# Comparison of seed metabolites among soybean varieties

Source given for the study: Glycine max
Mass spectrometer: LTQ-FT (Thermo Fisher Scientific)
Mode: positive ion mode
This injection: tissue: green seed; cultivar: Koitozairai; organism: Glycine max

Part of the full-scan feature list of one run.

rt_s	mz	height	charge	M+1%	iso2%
387	343.115	1.8e3	-	-	-
389	325.105	5.9e3	-	-	-
389	1369.477	4.5e3	1	46	-
389	381.069	3.9e3	-	-	-
389	325.102	3.4e3	-	-	-
389	381.074	2.3e3	-	-	-
389	360.144	2.1e3	-	-	-
389	649.237	1.8e3	-	-	-
389	1117.390	1.8e3	2	86	-
389	381.095	1.1e3	-	-	-
389	381.064	1.1e3	-	-	-
391	264.066	5.0e3	-	-	-
391	381.085	4.8e3	-	-	-
391	360.141	3.6e3	-	-	-
391	360.155	3.6e3	-	-	-
391	1108.384	1.9e3	-	-	-
391	342.140	1.7e3	-	-	-
391	388.182	1.6e3	-	-	-
391	246.061	1.6e3	-	-	-
391	264.081	1.2e3	-	-	-
391	1027.429	9.8e2	-	-	-
394	264.074	6.2e3	1	13	-
394	458.187	4.7e3	-	-	-
394	264.064	4.4e3	-	-	-
394	264.076	4.4e3	1	18	-
394	666.246	4.3e3	-	-	-
394	504.211	2.4e3	-	-	-
396	846.309	3.6e3	-	-	-
396	606.187	3.3e3	-	-	-
396	490.177	1.6e3	-	-	-
396	723.142	9.4e2	-	-	-
398	380.032	3.8e3	-	-	-
398	547.235	3.7e3	-	-	-
400	1044.382	3.9e3	1	60	-
400	360.159	3.0e3	-	-	-
400	1065.314	2.7e3	-	-	-
400	235.177	1.2e3	-	-	-
402	702.232	3.2e3	1	39	-
402	723.160	1.4e3	-	-	-
402	242.087	1.3e3	-	-	-
405	702.285	3.0e3	-	-	-
405	378.039	1.9e3	-	-	-
405	723.234	1.8e3	-	-	-
405	702.199	1.3e3	-	-	-
405	702.248	1.3e3	-	-	-
410	1140.658	5.1e3	1	35	-
412	522.204	2.0e3	-	-	-
414	290.132	4.4e3	-	-	-
414	1494.567	3.8e3	-	-	-
414	664.135	3.0e3	-	-	-
414	360.165	1.8e3	-	-	-
414	174.077	1.8e3	-	-	-
416	380.022	1.8e3	-	-	-
418	378.016	1.6e3	-	-	-
418	609.266	1.6e3	-	-	-
418	1139.613	1.2e3	-	-	-
418	376.018	1.2e3	-	-	-
418	378.045	1.2e3	-	-	-
420	235.180	4.8e3	-	-	-
422	391.285	2.4e3	-	-	-
422	382.083	1.5e3	-	-	-
422	381.069	1.4e3	-	-	-
424	230.990	5.9e3	-	-	-
424	235.182	5.2e3	-	-	-
424	380.032	4.7e3	-	-	-
424	360.155	2.8e3	-	-	-
424	304.143	2.5e3	-	-	-
424	381.085	1.5e3	-	-	-
424	304.160	9.2e2	-	-	-
426	304.144	2.2e3	-	-	-
426	906.430	2.2e3	-	-	-
426	360.159	1.7e3	-	-	-
426	235.174	1.0e3	-	-	-
428	304.154	3.2e3	-	-	-
428	304.157	1.9e3	-	-	-
428	437.973	1.6e3	-	-	-
431	423.017	4.4e3	-	-	-
431	1101.745	2.1e3	-	-	-
431	438.982	1.4e3	-	-	-
431	360.132	1.2e3	-	-	-
431	407.031	1.1e3	-	-	-
433	402.088	5.1e3	-	-	-
433	210.062	4.7e3	-	-	-
433	786.144	1.6e3	-	-	-
433	1102.617	1.2e3	-	-	-
433	230.986	9.9e2	-	-	-
433	304.146	9.5e2	-	-	-
433	423.005	8.7e2	-	-	-
435	599.058	2.6e3	-	-	-
435	230.992	1.8e3	-	-	-
435	230.994	1.2e3	-	-	-
435	210.064	8.1e2	-	-	-
438	210.061	5.4e3	-	-	-
438	1103.707	2.8e3	-	-	-
438	552.157	9.2e2	-	-	-
440	379.039	1.6e3	1	30	-
440	407.031	1.3e3	-	-	-
440	552.135	8.1e2	-	-	-
443	906.931	2.7e3	2	57	-
443	360.132	1.5e3	-	-	-
443	552.189	9.8e2	-	-	-
443	1102.580	9.3e2	-	-	-
445	552.177	5.1e3	-	-	-
445	573.106	2.4e3	-	-	-
445	810.899	1.1e3	-	-	-
445	236.184	1.0e3	-	-	-
445	1494.559	8.7e2	-	-	-
448	894.296	1.2e3	-	-	-
448	723.197	1.2e3	-	-	-
448	235.177	1.1e3	-	-	-
450	703.271	1.2e3	-	-	-
450	360.137	1.2e3	-	-	-
450	1139.701	9.0e2	-	-	-
453	981.977	9.6e2	-	-	-
456	1118.774	1.2e3	-	-	-
459	235.181	5.3e3	-	-	-
459	1140.658	4.0e3	-	-	-
459	1119.694	1.4e3	-	-	-
459	376.019	1.2e3	-	-	-
459	382.029	9.3e2	-	-	-
462	1140.618	8.3e2	-	-	-
467	981.474	9.6e2	-	-	-
467	1118.638	8.5e2	-	-	-
470	236.184	1.1e3	-	-	-
470	1139.743	8.8e2	-	-	-
473	380.032	4.3e3	-	-	-
473	378.016	1.2e3	-	-	-
476	1141.660	1.6e3	-	-	-
476	626.280	8.4e2	-	-	-
478	304.634	1.0e3	-	-	-
487	1139.615	1.1e3	-	-	-
487	810.395	9.5e2	2	94	-
490	249.206	1.2e3	-	-	-
493	540.612	9.6e2	3	131	-
499	405.197	8.2e2	-	-	-
502	609.266	1.1e3	-	-	-
505	235.180	5.0e3	-	-	-
511	378.016	9.8e2	-	-	-
514	609.229	1.0e3	-	-	-
517	906.930	1.0e3	-	-	-
523	1123.678	8.8e2	-	-	-
532	1119.696	1.1e3	-	-	-
532	907.433	8.4e2	-	-	-
538	235.182	4.0e3	-	-	-
538	378.016	1.2e3	-	-	-
538	609.266	1.1e3	-	-	-
550	1118.772	1.0e3	-	-	-
553	469.354	9.0e2	-	-	-
553	540.613	8.7e2	-	-	-
560	1139.654	5.5e3	-	-	-
560	378.016	9.5e2	-	-	-
566	810.397	1.2e3	2	67	-
579	469.354	8.4e2	-	-	-
594	378.016	1.1e3	-	-	-
594	552.178	1.1e3	-	-	-
596	380.032	4.2e3	-	-	-
596	906.430	1.9e3	2	112	-
599	376.019	9.1e2	-	-	-
602	235.180	4.7e3	-	-	-
605	378.016	1.1e3	-	-	-
608	235.177	9.3e2	-	-	-
617	1123.678	9.5e2	-	-	-
620	540.612	1.5e3	-	-	-
620	377.041	1.1e3	-	-	-
626	1118.774	1.0e3	-	-	-
632	376.019	1.0e3	-	-	-
632	249.206	9.5e2	-	-	-
635	551.854	1.6e3	-	-	-
635	609.267	1.1e3	-	-	-
638	379.038	1.5e3	-	-	-
641	380.032	4.1e3	-	-	-
644	378.016	1.1e3	-	-	-
650	1119.694	1.1e3	-	-	-
660	551.352	1.8e3	-	-	-
662	378.016	1.0e3	-	-	-
668	380.032	4.4e3	-	-	-
668	322.092	2.9e3	1	14	-
668	1146.757	1.9e3	1	54	-
670	323.110	5.5e3	-	-	-
670	322.111	5.0e3	1	14	-
670	643.207	3.7e3	-	-	-
670	322.102	3.4e3	1	20	45
670	322.114	3.1e3	-	-	-
670	322.117	1.8e3	-	-	-
670	664.224	1.6e3	-	-	-
670	376.019	1.2e3	-	-	-
670	810.896	1.0e3	-	-	-
670	509.155	9.0e2	-	-	-
673	322.100	5.9e3	1	12	26
673	469.354	1.4e3	-	-	-
676	235.182	4.8e3	-	-	-
676	811.923	1.3e3	-	-	-
676	161.051	1.2e3	-	-	-
676	810.349	9.3e2	-	-	-
678	1102.787	1.1e3	-	-	-
684	360.153	9.7e2	-	-	-
687	235.180	4.6e3	-	-	-
690	641.191	9.0e2	-	-	-
695	304.154	5.2e3	-	-	-
695	304.144	4.1e3	-	-	-
